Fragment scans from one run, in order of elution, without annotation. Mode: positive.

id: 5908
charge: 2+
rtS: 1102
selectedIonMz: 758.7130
ions:
  74.096: 273
  105.070: 436
  117.070: 77
  122.096: 61
  131.085: 116
  145.101: 33
  355.298: 80
  384.325: 595
  386.339: 73
  401.352: 247
  414.373: 1000
  431.399: 184
  695.641: 41

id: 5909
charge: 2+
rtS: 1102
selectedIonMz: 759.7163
ions:
  59.061: 218
  74.096: 356
  105.070: 635
  106.073: 138
  117.070: 113
  122.096: 122
  131.085: 122
  145.101: 74
  184.073: 504
  355.296: 66
  356.301: 75
  384.325: 540
  385.328: 609
  386.341: 104
  387.346: 70
  401.350: 285
  402.356: 258
  414.372: 788
  415.376: 1000
  431.398: 134
  432.402: 227
  696.642: 137

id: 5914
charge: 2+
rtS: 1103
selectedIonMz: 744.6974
ions:
  59.060: 63
  60.081: 130
  69.070: 41
  105.070: 573
  117.070: 100
  122.096: 114
  131.085: 158
  145.101: 39
  157.102: 39
  184.073: 154
  355.301: 110
  382.309: 87
  384.326: 823
  386.291: 48
  386.341: 1000
  399.335: 59
  400.359: 109
  401.352: 366
  403.367: 228
  414.372: 130
  603.532: 40
  667.611: 76

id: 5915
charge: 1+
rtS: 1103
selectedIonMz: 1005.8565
ions:
  86.965: 31
  91.998: 51
  243.931: 36
  462.375: 39
  705.474: 47
  705.589: 903
  711.834: 41
  1005.857: 1000

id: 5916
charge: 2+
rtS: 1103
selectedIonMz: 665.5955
ions:
  83.085: 56
  100.112: 960
  117.138: 203
  364.357: 212
  366.372: 241
  381.383: 955
  383.399: 1000
  647.643: 663

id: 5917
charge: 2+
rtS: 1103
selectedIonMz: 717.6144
ions:
  105.070: 1000
  106.073: 70
  117.070: 136
  122.096: 191
  131.085: 228
  145.101: 60
  355.299: 156
  365.283: 72
  372.327: 214
  382.310: 147
  384.325: 907
  385.328: 388
  386.341: 518
  387.345: 565
  399.336: 158
  400.317: 69
  401.352: 344
  402.355: 191
  403.364: 114
  404.370: 185
  417.347: 192
  668.611: 112

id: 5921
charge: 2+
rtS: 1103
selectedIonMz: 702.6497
ions:
  105.070: 448
  106.073: 57
  117.070: 203
  122.096: 64
  131.085: 227
  132.089: 57
  143.086: 49
  145.101: 96
  159.117: 44
  187.148: 56
  355.299: 142
  356.302: 137
  358.310: 295
  367.299: 41
  368.302: 42
  375.335: 71
  384.326: 892
  385.329: 1000
  401.352: 355
  402.355: 437
  639.579: 45
  666.600: 131

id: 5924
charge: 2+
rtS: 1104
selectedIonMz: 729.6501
ions:
  105.070: 521
  117.070: 268
  131.085: 301
  145.101: 105
  159.117: 64
  187.148: 64
  328.263: 62
  355.300: 105
  356.113: 59
  367.300: 88
  384.326: 1000
  385.328: 509
  386.341: 257
  387.347: 82
  401.351: 417
  402.355: 214
  403.365: 71
  412.358: 490
  429.382: 232
  468.902: 61
  667.597: 66
  693.628: 103

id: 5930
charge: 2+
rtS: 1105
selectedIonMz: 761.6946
ions:
  86.096: 72
  125.000: 32
  184.073: 1000
  185.077: 142

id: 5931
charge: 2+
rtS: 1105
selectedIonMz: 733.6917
ions:
  59.049: 94
  105.070: 569
  106.073: 238
  117.069: 178
  122.096: 135
  131.085: 334
  184.073: 950
  355.298: 126
  384.326: 828
  385.329: 1000
  386.335: 555
  387.343: 593
  388.348: 714
  389.350: 285
  401.351: 389
  402.354: 479
  403.358: 132
  404.366: 215
  405.372: 99
  509.701: 99
  643.891: 90
  666.596: 283

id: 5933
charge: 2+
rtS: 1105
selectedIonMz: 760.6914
ions:
  86.096: 76
  184.073: 1000

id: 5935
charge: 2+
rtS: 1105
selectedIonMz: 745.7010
ions:
  60.081: 241
  81.070: 126
  95.086: 156
  105.070: 726
  106.073: 114
  109.101: 95
  117.070: 241
  122.096: 141
  131.085: 186
  355.299: 137
  384.326: 1000
  385.329: 708
  386.341: 704
  387.345: 837
  401.354: 703
  402.356: 289
  403.370: 134
  404.371: 204
  604.538: 392
  665.603: 118
  668.608: 136
  695.103: 89

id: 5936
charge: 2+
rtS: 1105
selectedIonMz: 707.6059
ions:
  63.491: 36
  66.178: 39
  71.190: 38
  74.668: 39
  77.147: 40
  88.482: 42
  91.998: 50
  100.178: 47
  184.074: 55
  221.251: 45
  234.566: 45
  291.424: 56
  368.400: 54
  544.686: 58
  707.605: 1000
  725.930: 48

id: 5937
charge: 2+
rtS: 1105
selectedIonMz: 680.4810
ions:
  91.998: 155
  98.238: 157
  98.552: 135
  100.112: 194
  141.187: 158
  320.839: 161
  439.205: 364
  495.264: 1000
  596.362: 201

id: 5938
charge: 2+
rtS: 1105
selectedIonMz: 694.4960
ions:
  59.049: 83
  72.679: 78
  81.829: 78
  100.112: 1000
  117.139: 187
  123.912: 82
  220.961: 82
  265.212: 92
  364.359: 144
  365.360: 104
  381.383: 711
  382.386: 348
  383.400: 101
  394.406: 105
  411.431: 625
  412.434: 516
  495.269: 380
  543.123: 86
  551.325: 203
  607.390: 102
  675.684: 116
  676.678: 464

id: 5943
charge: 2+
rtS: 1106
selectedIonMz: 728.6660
ions:
  91.992: 57
  105.070: 329
  117.070: 94
  122.097: 60
  131.085: 175
  145.101: 97
  214.764: 37
  215.178: 42
  234.372: 36
  264.267: 59
  328.190: 34
  355.299: 108
  367.298: 54
  384.326: 1000
  386.339: 147
  401.352: 433
  403.364: 54
  456.927: 33
  471.153: 43
  647.638: 63
  665.589: 73
  676.397: 37

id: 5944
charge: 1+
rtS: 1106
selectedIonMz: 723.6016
ions:
  60.081: 25
  63.948: 25
  91.991: 58
  193.931: 26
  260.921: 28
  407.322: 29
  495.257: 35
  597.792: 29
  688.187: 39
  723.599: 1000

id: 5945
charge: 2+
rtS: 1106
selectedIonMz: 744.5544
ions:
  60.081: 119
  69.070: 108
  81.070: 156
  83.085: 162
  95.085: 179
  97.101: 97
  105.070: 552
  109.101: 102
  117.070: 113
  122.096: 111
  131.085: 149
  135.117: 97
  184.073: 95
  265.252: 104
  355.299: 108
  384.326: 855
  386.341: 1000
  400.359: 139
  401.352: 391
  403.368: 250
  414.373: 123
  603.534: 598

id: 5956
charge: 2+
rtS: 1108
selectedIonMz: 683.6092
ions:
  83.086: 48
  100.112: 664
  101.115: 219
  105.070: 346
  117.070: 181
  117.138: 132
  122.096: 50
  131.085: 198
  145.101: 65
  355.299: 134
  364.358: 94
  365.361: 190
  366.363: 125
  367.298: 47
  381.384: 478
  382.387: 1000
  383.390: 621
  384.326: 898
  386.340: 70
  401.352: 262
  645.625: 41
  647.635: 919

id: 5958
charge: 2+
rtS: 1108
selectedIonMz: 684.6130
ions:
  100.112: 375
  105.070: 478
  106.073: 102
  117.070: 228
  131.085: 360
  132.089: 115
  145.101: 121
  159.117: 121
  215.179: 108
  355.297: 121
  358.311: 247
  365.359: 180
  381.380: 133
  382.388: 471
  383.392: 463
  384.325: 1000
  384.392: 261
  385.329: 945
  386.342: 220
  401.352: 239
  402.355: 307
  648.636: 484

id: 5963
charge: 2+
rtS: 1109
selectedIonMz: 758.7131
ions:
  74.096: 293
  105.070: 387
  117.070: 86
  122.096: 45
  131.085: 118
  145.101: 37
  355.301: 83
  367.299: 32
  384.326: 579
  386.340: 84
  401.352: 259
  412.356: 53
  414.372: 1000
  431.400: 200
  695.640: 68

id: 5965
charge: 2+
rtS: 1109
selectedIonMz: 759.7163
ions:
  56.694: 53
  59.060: 302
  74.096: 465
  105.070: 624
  106.073: 130
  117.069: 159
  131.085: 146
  132.089: 65
  139.562: 62
  184.073: 188
  355.296: 62
  356.301: 86
  384.325: 480
  385.328: 551
  387.345: 104
  401.351: 169
  402.352: 249
  414.371: 725
  415.376: 1000
  431.400: 120
  432.401: 210
  696.643: 94

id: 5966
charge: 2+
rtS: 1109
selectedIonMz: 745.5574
ions:
  60.081: 136
  67.054: 159
  69.070: 208
  81.070: 219
  83.085: 152
  95.085: 295
  97.101: 145
  105.070: 523
  117.070: 127
  122.096: 133
  131.085: 178
  135.117: 146
  355.301: 171
  384.326: 917
  385.329: 507
  386.340: 486
  387.344: 571
  401.354: 542
  402.358: 305
  404.368: 136
  604.538: 1000
  665.595: 160

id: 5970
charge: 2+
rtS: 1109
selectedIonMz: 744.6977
ions:
  60.081: 123
  67.054: 142
  69.070: 250
  81.070: 266
  83.086: 216
  95.085: 240
  97.101: 174
  105.070: 535
  109.101: 162
  117.070: 92
  121.101: 171
  131.085: 142
  135.117: 125
  265.252: 181
  308.294: 96
  355.300: 109
  384.325: 714
  386.341: 1000
  400.361: 114
  401.352: 406
  403.367: 241
  603.534: 981

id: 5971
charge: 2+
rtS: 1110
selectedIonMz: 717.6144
ions:
  91.998: 88
  105.070: 1000
  106.073: 117
  117.070: 161
  122.096: 220
  131.085: 238
  145.101: 99
  355.300: 134
  372.326: 186
  382.310: 197
  384.325: 835
  385.329: 428
  386.342: 615
  387.345: 657
  399.337: 171
  400.322: 88
  401.350: 314
  402.355: 250
  403.368: 80
  404.371: 182
  417.347: 220
  663.579: 95

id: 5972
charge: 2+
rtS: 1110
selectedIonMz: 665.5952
ions:
  83.086: 50
  100.112: 1000
  117.139: 202
  364.356: 246
  366.372: 247
  381.383: 995
  383.399: 989
  647.644: 651

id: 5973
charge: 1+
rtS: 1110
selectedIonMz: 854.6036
ions:
  86.096: 72
  184.073: 1000

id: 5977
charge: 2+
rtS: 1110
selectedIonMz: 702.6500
ions:
  105.070: 376
  106.073: 61
  117.070: 176
  118.073: 53
  122.096: 66
  131.085: 225
  132.089: 59
  143.085: 41
  145.101: 89
  159.117: 44
  187.148: 52
  355.299: 148
  356.302: 100
  358.310: 327
  367.299: 45
  368.303: 46
  375.336: 86
  384.326: 869
  385.329: 1000
  401.352: 427
  402.356: 456
  666.598: 146

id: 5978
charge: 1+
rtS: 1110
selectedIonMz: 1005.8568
ions:
  91.992: 102
  200.868: 49
  303.314: 60
  342.261: 48
  349.172: 55
  386.091: 63
  404.960: 56
  442.416: 53
  570.409: 60
  705.590: 935
  1005.853: 1000

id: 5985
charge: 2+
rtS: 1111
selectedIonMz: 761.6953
ions:
  86.096: 89
  125.000: 34
  184.073: 1000
  185.077: 124
  384.324: 39
  385.330: 50
  402.355: 32

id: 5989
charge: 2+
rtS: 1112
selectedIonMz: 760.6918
ions:
  86.096: 76
  125.000: 33
  184.073: 1000
  384.326: 78
  401.351: 45

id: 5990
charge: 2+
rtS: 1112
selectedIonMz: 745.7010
ions:
  60.081: 148
  67.054: 148
  69.070: 150
  81.070: 174
  83.085: 141
  95.085: 225
  97.101: 139
  105.070: 668
  106.073: 125
  117.070: 137
  131.086: 153
  355.298: 121
  384.326: 1000
  385.330: 535
  386.341: 645
  387.345: 713
  401.353: 625
  402.354: 225
  403.366: 130
  404.372: 182
  604.537: 719
  668.613: 145

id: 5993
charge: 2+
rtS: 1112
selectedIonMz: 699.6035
ions:
  95.754: 84
  97.101: 81
  105.070: 729
  117.069: 178
  122.096: 182
  131.086: 260
  145.101: 105
  180.673: 83
  215.099: 89
  258.725: 80
  272.201: 85
  353.281: 98
  355.299: 214
  382.309: 300
  384.326: 1000
  399.336: 270
  400.357: 279
  401.351: 352
  521.850: 83
  577.531: 82
  578.605: 118
  663.579: 98

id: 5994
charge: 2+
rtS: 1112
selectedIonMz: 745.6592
ions:
  69.070: 193
  81.070: 183
  83.085: 180
  95.085: 174
  97.101: 175
  105.070: 657
  106.073: 163
  109.101: 160
  117.069: 158
  122.096: 153
  131.085: 186
  135.116: 144
  355.299: 147
  384.326: 1000
  385.328: 632
  386.341: 637
  387.344: 835
  401.354: 594
  402.352: 265
  403.367: 139
  404.372: 142
  604.535: 739

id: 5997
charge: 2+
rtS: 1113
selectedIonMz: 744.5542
ions:
  59.061: 78
  60.081: 146
  67.054: 112
  69.070: 158
  81.070: 188
  83.085: 135
  95.086: 214
  97.101: 134
  105.070: 463
  109.101: 127
  117.070: 79
  122.096: 96
  131.086: 149
  135.117: 79
  265.252: 107
  355.298: 140
  384.325: 791
  386.341: 1000
  401.352: 345
  403.368: 263
  414.372: 84
  603.534: 653

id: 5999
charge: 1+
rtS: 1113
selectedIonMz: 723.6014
ions:
  51.064: 20
  53.894: 21
  57.082: 24
  69.072: 26
  95.889: 29
  167.041: 37
  173.980: 31
  292.120: 28
  335.667: 32
  335.729: 37
  355.656: 37
  495.267: 42
  516.067: 31
  697.486: 35
  723.599: 1000

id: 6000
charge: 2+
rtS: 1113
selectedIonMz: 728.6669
ions:
  89.066: 33
  91.991: 63
  96.551: 37
  105.070: 434
  117.070: 130
  122.096: 63
  131.085: 231
  143.035: 40
  145.101: 62
  149.537: 35
  169.101: 43
  181.753: 36
  201.163: 62
  355.298: 147
  367.298: 51
  382.384: 89
  383.388: 57
  384.326: 1000
  386.341: 192
  401.352: 489
  665.595: 101
  694.925: 46

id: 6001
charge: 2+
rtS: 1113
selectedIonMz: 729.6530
ions:
  82.259: 57
  105.070: 598
  117.070: 181
  122.096: 76
  131.086: 309
  145.100: 117
  187.148: 67
  194.981: 60
  253.354: 57
  355.298: 139
  384.325: 1000
  385.328: 418
  386.340: 304
  401.352: 434
  402.355: 170
  412.356: 593
  429.382: 294
  546.378: 63
  660.113: 68
  666.596: 123
  693.628: 87
  695.876: 64

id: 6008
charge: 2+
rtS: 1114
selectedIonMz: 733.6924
ions:
  105.070: 524
  106.073: 182
  117.070: 123
  131.086: 170
  145.101: 75
  184.073: 270
  271.667: 75
  355.299: 93
  356.301: 100
  384.325: 405
  385.329: 1000
  386.338: 311
  387.342: 519
  388.347: 469
  389.351: 253
  401.352: 403
  402.355: 385
  403.364: 93
  404.364: 117
  405.375: 157
  666.595: 174
  690.452: 77

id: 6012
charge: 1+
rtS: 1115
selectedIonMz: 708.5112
ions:
  57.070: 42
  91.992: 50
  184.074: 34
  383.139: 79
  439.203: 354
  495.265: 1000
  551.328: 553
  607.391: 342
  663.457: 116

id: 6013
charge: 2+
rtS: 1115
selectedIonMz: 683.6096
ions:
  81.070: 52
  100.112: 671
  101.115: 225
  105.070: 345
  117.070: 167
  117.139: 117
  131.086: 248
  145.101: 65
  355.301: 178
  364.357: 91
  365.360: 229
  366.365: 155
  367.300: 59
  381.384: 499
  382.387: 869
  383.390: 650
  384.276: 46
  384.326: 924
  386.340: 73
  401.352: 290
  645.628: 46
  647.635: 1000

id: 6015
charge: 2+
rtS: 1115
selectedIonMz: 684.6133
ions:
  100.112: 358
  101.115: 159
  105.070: 742
  117.070: 269
  118.050: 106
  122.096: 151
  131.086: 356
  145.101: 175
  355.298: 144
  356.301: 118
  358.309: 552
  365.360: 108
  381.386: 173
  382.386: 362
  383.391: 514
  384.325: 1000
  384.394: 148
  385.329: 875
  386.341: 153
  401.351: 317
  402.354: 197
  648.634: 527

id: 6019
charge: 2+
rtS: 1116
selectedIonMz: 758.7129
ions:
  74.096: 421
  105.070: 426
  117.070: 63
  122.096: 71
  131.085: 93
  145.101: 31
  184.073: 35
  355.296: 91
  367.300: 31
  384.325: 612
  386.340: 109
  401.352: 286
  412.358: 48
  414.372: 1000
  431.399: 209
  695.643: 76

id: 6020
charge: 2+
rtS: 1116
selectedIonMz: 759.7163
ions:
  59.061: 457
  74.096: 602
  105.070: 603
  106.073: 139
  117.070: 74
  122.096: 130
  131.085: 108
  184.074: 89
  355.297: 61
  377.358: 65
  384.326: 457
  385.328: 555
  386.341: 69
  387.345: 102
  401.353: 178
  402.356: 275
  414.373: 758
  415.376: 1000
  431.398: 139
  432.402: 191
  696.652: 110
  698.151: 78

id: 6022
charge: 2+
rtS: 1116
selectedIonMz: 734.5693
ions:
  86.096: 77
  105.070: 36
  125.000: 31
  184.073: 1000
  384.326: 38
  385.329: 82
  386.334: 44
  402.356: 38

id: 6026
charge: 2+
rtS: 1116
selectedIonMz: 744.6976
ions:
  59.060: 73
  60.081: 126
  69.070: 50
  81.070: 49
  83.085: 49
  95.085: 55
  97.101: 54
  105.070: 455
  117.070: 72
  122.096: 98
  131.085: 102
  355.300: 97
  382.309: 83
  384.325: 737
  386.341: 1000
  399.338: 92
  400.360: 100
  401.352: 354
  403.367: 244
  414.372: 90
  603.533: 211
  667.620: 104

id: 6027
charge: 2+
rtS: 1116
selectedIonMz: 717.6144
ions:
  105.070: 1000
  106.073: 105
  117.070: 161
  122.096: 139
  131.085: 184
  145.101: 131
  355.298: 106
  358.309: 83
  372.323: 186
  382.311: 100
  384.325: 765
  385.328: 366
  386.340: 413
  387.345: 632
  399.336: 144
  400.321: 118
  401.351: 381
  402.355: 170
  403.368: 147
  404.371: 124
  417.348: 169
  681.589: 72

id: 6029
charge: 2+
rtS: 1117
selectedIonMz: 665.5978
ions:
  83.086: 50
  100.112: 1000
  117.138: 222
  364.357: 234
  366.372: 222
  381.383: 946
  383.399: 928
  647.644: 580

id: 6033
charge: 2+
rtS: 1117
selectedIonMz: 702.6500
ions:
  105.070: 353
  106.073: 71
  117.070: 209
  118.073: 44
  120.081: 40
  122.096: 61
  131.085: 235
  132.089: 64
  143.085: 35
  145.101: 89
  159.116: 34
  355.299: 111
  356.302: 115
  358.310: 303
  367.296: 33
  368.302: 55
  375.337: 94
  384.326: 781
  385.329: 1000
  401.352: 341
  402.355: 386
  666.600: 149

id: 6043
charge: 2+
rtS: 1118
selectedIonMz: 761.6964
ions:
  60.081: 40
  86.096: 73
  105.070: 40
  184.073: 1000
  185.077: 123
  384.325: 113
  385.329: 119
  401.352: 60
  402.354: 66
  666.600: 37

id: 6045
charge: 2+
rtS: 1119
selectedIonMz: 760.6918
ions:
  86.096: 75
  105.070: 48
  184.073: 1000
  384.326: 177
  401.352: 125
  665.597: 30

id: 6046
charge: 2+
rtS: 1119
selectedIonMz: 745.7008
ions:
  60.081: 223
  81.070: 83
  95.085: 103
  105.070: 725
  106.073: 170
  117.070: 199
  122.096: 134
  131.086: 210
  272.335: 78
  355.299: 128
  367.297: 89
  384.326: 1000
  385.329: 530
  386.341: 489
  387.345: 609
  401.354: 661
  402.352: 278
  403.370: 124
  404.369: 164
  604.535: 146
  664.571: 81
  668.615: 125

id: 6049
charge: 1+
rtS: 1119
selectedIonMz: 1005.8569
ions:
  73.901: 51
  323.858: 55
  337.919: 60
  358.088: 66
  405.235: 64
  705.588: 907
  1005.858: 1000

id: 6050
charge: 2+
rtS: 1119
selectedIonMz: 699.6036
ions:
  87.229: 96
  105.070: 769
  111.122: 87
  113.767: 89
  117.070: 200
  122.097: 166
  131.086: 340
  145.100: 95
  213.708: 89
  252.913: 92
  355.299: 202
  355.435: 98
  382.309: 196
  384.325: 1000
  386.340: 106
  395.680: 88
  399.336: 302
  400.358: 390
  401.352: 336
  417.347: 274
  663.579: 97
  681.586: 104

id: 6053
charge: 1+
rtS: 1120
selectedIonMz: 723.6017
ions:
  58.892: 19
  59.049: 19
  88.967: 20
  91.992: 51
  127.963: 20
  495.269: 33
  695.680: 30
  723.600: 1000

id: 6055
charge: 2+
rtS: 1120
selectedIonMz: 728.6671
ions:
  105.070: 279
  109.101: 31
  117.070: 118
  122.096: 52
  123.116: 32
  131.085: 175
  145.101: 66
  201.165: 32
  355.298: 109
  367.299: 42
  384.326: 1000
  386.341: 163
  401.352: 412
  642.564: 34
  665.592: 70

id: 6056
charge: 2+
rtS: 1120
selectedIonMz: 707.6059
ions:
  61.679: 44
  86.560: 46
  100.112: 46
  117.389: 48
  163.181: 48
  175.702: 52
  184.073: 100
  200.144: 51
  270.489: 53
  286.799: 62
  289.950: 60
  292.545: 52
  303.347: 56
  333.052: 52
  361.801: 57
  488.175: 70
  534.868: 61
  556.679: 62
  653.780: 53
  689.658: 67
  707.606: 1000
  725.060: 55

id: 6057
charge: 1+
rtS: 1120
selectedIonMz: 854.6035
ions:
  86.096: 100
  94.978: 44
  95.901: 43
  120.075: 43
  184.073: 1000
  264.718: 50
  296.995: 46
  299.714: 56
  316.723: 58
  342.651: 48
  459.429: 48
  787.706: 54
  788.255: 57
  852.645: 60

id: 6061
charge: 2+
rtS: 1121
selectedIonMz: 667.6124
ions:
  100.112: 828
  101.115: 313
  105.070: 962
  117.070: 138
  117.138: 234
  131.086: 222
  145.101: 117
  311.294: 154
  355.298: 107
  365.362: 98
  366.367: 136
  367.375: 113
  368.378: 78
  381.383: 227
  382.386: 497
  383.392: 586
  384.326: 425
  384.401: 624
  385.405: 317
  386.341: 1000
  401.350: 87
  649.650: 659

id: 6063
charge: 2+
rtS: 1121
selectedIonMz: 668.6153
ions:
  100.112: 261
  105.070: 1000
  106.073: 160
  120.986: 121
  131.085: 243
  174.307: 119
  285.438: 117
  351.304: 128
  356.301: 130
  367.372: 164
  382.385: 212
  384.325: 308
  384.400: 133
  385.329: 351
  385.402: 179
  386.341: 602
  387.345: 830
  443.084: 118
  484.070: 137
  484.430: 150
  548.265: 132
  650.651: 309

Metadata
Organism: Homo sapiens
MS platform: Thermo Q Exactive Orbitrap
This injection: strain: A549; treatment: 13C3 serine tracer; material: lung cancer cells; method: reversed phase C30, positive mode; time: 24 hours; genotype: wild type
Data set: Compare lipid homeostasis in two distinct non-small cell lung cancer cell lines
